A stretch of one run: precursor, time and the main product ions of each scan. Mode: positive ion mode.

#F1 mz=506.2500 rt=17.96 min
135.071	74
265.246	51
268.228	87
309.058	59
376.353	75
377.230	75
394.258	372
419.275	712
432.255	114
443.232	68
446.266	237
448.341	64
450.111	63
460.488	61
462.111	103
463.043	52
464.314	64
470.391	94
471.397	145
488.321	999
489.298	959
497.781	60

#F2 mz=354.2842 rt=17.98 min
103.091	999
175.110	564
318.329	47
336.382	286
337.310	376

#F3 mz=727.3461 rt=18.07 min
216.206	631
217.166	377
228.096	531
229.240	268
500.536	252
511.609	228
512.447	350
581.424	335
582.651	224
607.613	314
628.721	744
629.630	330
631.649	218
640.454	253
642.283	477
667.388	757
668.558	587
683.276	443
697.526	257
708.715	460
709.604	999
710.440	318

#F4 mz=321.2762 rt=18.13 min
109.122	43
149.180	62
151.135	92
191.160	51
209.146	999
209.824	103
233.277	39
237.224	34
261.040	50
275.321	49
277.310	39
285.273	87
303.295	705
304.107	111
321.279	162

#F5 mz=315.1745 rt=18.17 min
117.093	999
193.151	154
195.040	53
297.209	107

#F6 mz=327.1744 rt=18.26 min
105.073	36
183.138	50
205.155	75
207.132	999
225.274	77
249.249	46
251.096	112
267.162	77
292.238	44
295.278	38
299.322	31
309.259	245

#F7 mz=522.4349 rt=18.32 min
104.107	227
111.998	117
136.854	108
145.122	712
167.979	504
182.032	97
184.073	922
185.077	287
198.814	101
260.295	114
280.353	97
356.834	101
412.038	105
423.097	114
431.491	97
461.203	999
509.565	116
518.266	87

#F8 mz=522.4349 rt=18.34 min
145.055	146
217.146	51
289.175	200
361.240	83
433.300	72
504.564	106
505.473	999

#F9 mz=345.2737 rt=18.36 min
149.130	33
155.182	41
156.159	792
168.056	290
223.193	64
271.329	35
287.227	37
289.215	56
299.269	33
301.307	48
310.306	388
327.275	287
328.242	999
329.273	32
345.272	34

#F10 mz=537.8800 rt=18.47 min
149.044	207
150.043	39
167.055	62
281.051	165
282.050	116
283.048	91
299.061	367
300.062	239
301.058	208
304.903	125
322.914	251
324.216	41
360.838	109
361.023	43
415.037	61
416.036	180
417.033	175
419.851	479
435.845	42
436.854	82
453.856	149
478.864	999

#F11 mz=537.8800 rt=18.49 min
281.016	127
282.016	104
283.044	153
324.270	31
477.349	50
479.385	33
504.194	198
505.187	372
519.367	154
520.226	599
521.168	999

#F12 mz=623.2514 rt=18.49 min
175.111	176
255.077	170
313.119	103
337.022	32
369.181	132
393.085	330
435.095	52
449.147	165
511.127	51
525.179	164
567.189	999
581.241	79
623.251	376

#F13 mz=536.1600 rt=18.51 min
149.045	437
167.055	163
221.084	100
223.063	96
239.095	60
281.050	545
299.061	999
341.017	58
344.976	134
359.028	156
415.035	524
417.857	33
476.870	69
503.106	83

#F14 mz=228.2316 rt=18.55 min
115.090	44
125.168	52
126.116	41
128.029	255
141.180	51
142.149	41
154.166	75
155.073	59
168.167	259
170.188	125
171.140	99
175.195	251
182.154	144
186.167	90
187.084	41
192.166	119
193.150	519
210.148	999
211.099	550

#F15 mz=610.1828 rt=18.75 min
149.045	150
167.055	68
221.084	246
239.094	162
281.050	128
285.009	290
299.061	216
344.976	46
355.069	999
400.984	95
415.035	91
418.994	80

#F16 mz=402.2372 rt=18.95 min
137.103	47
275.205	50
283.287	85
301.327	121
307.259	44
309.278	75
312.298	48
317.223	90
318.305	999
319.190	81
325.183	45
340.351	45
341.670	80
342.297	532
343.381	182
344.305	116
350.099	55
356.254	142
360.662	72
367.332	107
384.408	563
385.275	816

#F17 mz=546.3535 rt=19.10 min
184.052	640
403.296	33
485.245	44
486.280	39
487.325	33
528.382	771
529.402	999

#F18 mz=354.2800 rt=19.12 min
103.034	999
175.060	768
298.258	37
336.253	255
337.247	438

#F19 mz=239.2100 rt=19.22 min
124.073	120
125.160	45
133.115	39
138.052	110
139.073	123
140.139	43
164.180	103
166.147	87
167.113	102
178.116	61
179.161	44
182.127	312
196.121	119
197.081	65
203.190	36
221.143	999
222.158	297

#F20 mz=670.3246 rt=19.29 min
414.898	35
484.003	37
551.453	34
557.647	47
558.326	42
562.100	33
572.695	55
585.080	72
594.420	49
596.666	36
607.305	45
610.095	37
611.215	43
612.428	63
614.284	125
622.313	140
625.797	48
628.431	42
635.592	58
652.462	286
653.380	999
654.321	33

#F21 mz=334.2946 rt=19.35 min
109.127	53
113.122	381
127.018	54
131.065	999
149.142	37
169.153	36
194.227	34
211.260	39
299.189	49
316.345	196
317.214	102

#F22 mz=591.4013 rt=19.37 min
478.486	51
489.512	61
504.484	99
531.206	74
532.173	30
533.408	999
534.543	36
573.414	187
574.474	451
575.171	49

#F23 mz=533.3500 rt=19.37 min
184.994	42
195.002	31
288.908	87
300.909	88
304.903	109
306.918	82
317.913	89
322.913	161
347.921	299
365.933	61
371.161	68
415.859	124
421.178	39
431.854	65
433.869	91
473.874	51
474.870	999
491.878	31
492.881	513

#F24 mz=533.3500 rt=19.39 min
309.223	61
321.309	61
351.240	68
413.265	108
416.126	110
421.440	106
441.421	60
445.315	92
449.147	66
471.995	123
473.284	235
474.040	225
475.219	246
477.362	135
489.188	83
497.090	63
498.328	90
514.594	124
515.517	999
516.477	183
525.075	203
533.348	534

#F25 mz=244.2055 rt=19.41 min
76.035	41
124.083	31
153.173	51
156.199	35
158.181	59
170.150	58
181.149	40
184.171	421
188.227	64
191.237	80
198.112	32
202.138	253
203.065	62
209.150	235
225.247	33
226.164	611
227.147	999

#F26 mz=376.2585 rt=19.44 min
129.139	39
169.199	33
209.155	36
234.171	35
240.140	33
254.128	68
262.204	39
274.226	43
293.280	161
299.244	54
302.271	113
303.290	59
316.121	54
320.363	72
322.064	42
330.378	42
332.268	87
340.210	65
341.265	99
358.293	999
359.291	411
368.001	83

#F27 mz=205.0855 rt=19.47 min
84.940	47
108.991	75
121.132	66
125.006	32
135.178	272
145.137	169
148.977	999
163.113	463
163.861	160
177.208	74
187.128	381
188.155	84

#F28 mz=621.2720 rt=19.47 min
377.054	56
433.117	96
509.148	148
565.210	990
621.272	999

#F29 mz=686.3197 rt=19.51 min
341.047	48
342.124	54
343.125	94
355.068	91
356.176	57
357.201	77
429.212	195
430.186	239
431.093	458
565.740	69
588.909	54
594.685	54
612.523	41
613.431	112
621.468	218
623.213	53
626.476	112
628.477	77
651.504	48
668.497	165
669.363	999
669.978	66

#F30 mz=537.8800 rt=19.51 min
149.045	293
167.055	134
223.064	65
281.050	243
282.051	160
283.048	161
299.061	410
300.062	317
301.058	256
304.904	174
322.914	280
345.974	52
360.028	56
360.835	112
415.036	81
416.037	159
417.034	257
419.851	535
435.846	83
436.853	84
453.856	140
478.864	999

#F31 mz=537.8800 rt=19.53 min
281.067	177
282.045	115
283.053	143
420.027	33
477.266	48
478.260	41
479.197	94
504.215	241
505.191	430
519.425	176
520.259	722
521.198	999
522.093	33

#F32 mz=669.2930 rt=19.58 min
195.054	96
337.252	38
371.296	59
403.333	38
529.257	47
549.341	40
551.393	40
557.355	118
567.437	75
571.655	44
584.167	66
585.129	43
595.359	279
606.457	40
609.237	121
611.480	113
613.319	483
621.370	999
627.190	37
634.576	77
651.373	282
652.409	145

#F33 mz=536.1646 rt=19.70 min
149.045	454
167.055	189
221.084	84
223.063	101
225.042	31
239.094	59
281.050	515
299.061	999
341.017	67
344.975	210
359.028	155
415.035	435
417.855	34
476.871	40

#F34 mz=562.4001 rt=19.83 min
300.725	119
362.161	113
363.155	108
365.240	107
377.303	99
387.133	101
389.217	123
397.387	103
450.344	101
461.367	137
474.324	116
475.220	143
476.915	170
502.272	307
503.421	379
504.392	226
516.362	141
518.281	123
526.660	153
527.361	317
544.377	999
545.436	902

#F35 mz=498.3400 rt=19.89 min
104.107	493
105.110	132
167.979	140
184.073	999
185.076	468
186.078	331
437.203	70
441.215	254
442.219	668
480.333	152

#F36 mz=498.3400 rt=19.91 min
104.086	109
105.089	39
184.060	316
185.054	133
186.059	57
441.300	137
442.280	90
478.436	42
479.412	722
480.402	999

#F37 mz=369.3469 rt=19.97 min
151.074	48
184.187	59
215.162	41
231.076	45
237.146	69
241.053	43
247.136	60
281.289	50
291.286	38
293.258	83
295.254	40
296.948	80
309.245	966
310.116	85
313.248	178
323.386	121
327.255	550
333.299	104
334.229	43
341.317	88
351.220	999
352.219	188

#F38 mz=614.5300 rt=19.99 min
140.094	44
364.273	43
460.450	134
475.462	196
476.450	359
501.534	68
502.476	812
503.445	999
504.122	43
597.484	56

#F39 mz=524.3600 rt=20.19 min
104.107	40
184.073	999
185.077	215
186.077	152
524.362	33

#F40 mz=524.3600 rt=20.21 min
184.041	945
185.027	241
186.042	192
440.387	42
468.285	48
478.354	40
496.427	73
504.481	32
506.395	999
507.158	154

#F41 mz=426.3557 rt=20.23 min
157.122	48
213.241	30
227.118	64
241.157	85
247.221	178
255.170	151
265.313	181
269.210	164
283.236	212
297.337	215
311.238	128
325.254	56
326.751	40
366.441	32
367.333	999
368.345	89
370.226	35
390.360	34
408.428	305
409.460	962
410.253	31
417.926	75

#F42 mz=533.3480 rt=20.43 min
193.102	47
284.073	31
288.908	142
300.909	155
304.902	87
306.920	119
317.910	85
318.919	53
322.914	194
347.921	200
365.932	56
391.282	102
392.286	999
415.856	97
421.178	104
431.860	43
433.867	102
473.872	35
474.870	810
492.881	427

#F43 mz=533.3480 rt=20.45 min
313.222	38
391.272	113
392.342	999
473.197	78
474.248	60
475.163	51
477.354	102
497.292	30
515.414	158
516.463	108
525.059	75

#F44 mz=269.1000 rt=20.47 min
109.118	117
123.133	64
137.148	75
151.198	67
165.133	54
169.128	40
181.229	34
185.237	40
208.234	32
209.252	79
223.231	47
227.234	40
233.220	376
234.090	57
237.247	124
250.285	69
251.267	999
252.309	97

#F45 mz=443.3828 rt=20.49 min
269.102	61
273.303	50
311.166	61
313.219	71
323.379	145
327.364	73
331.147	62
359.246	87
369.339	146
383.275	253
384.254	78
385.341	185
387.196	193
397.310	103
399.277	117
400.345	96
407.430	121
408.470	53
425.335	999
426.397	388
427.252	51
435.299	104

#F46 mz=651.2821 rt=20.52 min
577.307	170
581.317	51
595.306	999
633.349	479

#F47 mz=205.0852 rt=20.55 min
99.045	50
104.095	61
105.142	85
121.151	136
134.173	51
145.085	94
148.045	35
149.073	999
149.916	46
158.104	54
163.151	311
177.149	38
187.189	504
188.210	100

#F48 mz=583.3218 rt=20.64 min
155.010	241
164.920	163
167.980	75
207.214	41
215.049	49
257.056	41
297.125	111
313.119	720
314.119	54
323.019	97
324.305	43
341.304	142
353.150	204
419.779	41
427.363	51
437.202	545
498.255	999
500.305	64
525.272	78
527.200	205
566.285	42
575.473	48

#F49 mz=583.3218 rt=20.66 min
313.173	43
341.341	332
498.336	121
527.299	53
565.428	999
566.486	41

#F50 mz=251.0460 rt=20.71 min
85.109	51
117.053	146
135.181	45
138.165	111
139.139	127
141.090	55
149.173	93
151.181	100
152.155	46
154.186	962
163.171	75
175.136	164
177.219	76
179.188	143
180.168	71
181.164	60
191.189	161
194.234	214
208.131	73
209.239	171
233.255	999
234.295	161

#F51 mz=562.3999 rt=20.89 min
337.244	108
376.745	119
392.392	225
420.803	131
421.403	115
442.453	101
450.486	194
459.193	138
475.388	360
476.359	118
499.678	114
501.354	302
502.330	415
503.322	613
504.366	215
505.938	122
517.547	254
518.423	174
521.068	117
527.443	225
544.349	999
545.401	696

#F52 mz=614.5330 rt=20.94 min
140.097	37
415.295	56
460.497	118
475.464	287
501.514	89
502.482	999
503.468	37
597.530	40
599.606	31

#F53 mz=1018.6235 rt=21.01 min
522.399	218
542.350	191
544.385	339
545.376	202
609.249	160
632.524	204
713.883	261
722.333	189
736.467	354
836.666	181
870.246	156
871.618	181
872.674	150
898.862	265
929.587	185
957.514	999
958.523	257
959.571	302
960.756	181
975.999	209
1000.884	339
1001.668	392

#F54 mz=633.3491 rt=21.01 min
100.075	60
115.039	43
123.116	280
136.052	282
159.065	47
176.091	39
202.107	46
216.122	999
218.130	69
242.138	41
356.229	35
383.253	131
419.229	556
539.330	41
570.349	75
597.373	44
633.350	390

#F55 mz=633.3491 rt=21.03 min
216.092	250
383.316	83
419.271	481
501.459	35
567.528	51
570.489	33
573.360	39
597.435	999

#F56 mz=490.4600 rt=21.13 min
140.119	51
239.293	63
351.375	999
352.302	53
378.339	586
379.282	32
472.350	103
473.387	116
481.500	30

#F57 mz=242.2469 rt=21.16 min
105.118	65
114.070	102
123.154	57
126.118	112
127.117	107
128.126	405
143.133	69
150.185	69
154.182	144
155.117	135
164.081	267
165.114	83
182.132	329
183.182	223
184.190	364
199.212	110
200.185	438
207.255	709
208.988	97
214.243	142
224.197	977
225.158	999

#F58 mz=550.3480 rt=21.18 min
184.017	999
465.259	46
531.842	36
532.577	129
533.402	87

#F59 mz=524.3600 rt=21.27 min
184.091	127
185.081	49
186.072	39
463.286	119
504.522	30
506.394	999
507.315	119

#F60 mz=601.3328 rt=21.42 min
228.228	256
314.364	90
316.197	106
415.473	174
416.334	185
443.476	192
489.545	116
499.751	113
503.274	99
513.404	112
515.220	96
516.233	225
517.288	212
541.362	701
543.425	456
545.420	94
556.848	102
571.210	165
582.815	149
583.456	775
584.578	999
592.836	103

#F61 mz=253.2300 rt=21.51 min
138.130	309
139.100	112
140.083	67
141.132	48
151.128	35
153.191	93
154.182	83
156.178	56
178.207	126
180.196	205
181.192	410
183.181	75
193.117	38
195.037	247
196.172	552
197.049	36
210.214	44
211.049	137
235.252	999
236.235	363

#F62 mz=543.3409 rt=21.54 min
281.267	108
283.104	143
385.338	158
413.481	121
421.868	124
431.300	127
467.380	113
482.377	356
483.437	517
484.282	155
485.366	311
486.266	121
487.325	384
496.402	135
497.414	192
498.804	112
500.297	165
507.378	196
508.463	369
524.695	162
525.478	999
526.473	826

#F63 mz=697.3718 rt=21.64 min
197.072	35
369.181	382
377.090	63
433.152	113
527.188	32
583.257	180
611.324	701
621.306	45
639.319	999
697.370	307

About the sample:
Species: Homo sapiens
Acquired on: LTQ Orbitrap Velos
Preparation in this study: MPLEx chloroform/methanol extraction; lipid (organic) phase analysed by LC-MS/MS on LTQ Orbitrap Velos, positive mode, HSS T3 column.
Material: primary human airway epithelial cells
Time: 48 h
Method: lipidomics, positive mode, LTQ Orbitrap Velos, HSS T3 column
Treatment: mock infection
Extract: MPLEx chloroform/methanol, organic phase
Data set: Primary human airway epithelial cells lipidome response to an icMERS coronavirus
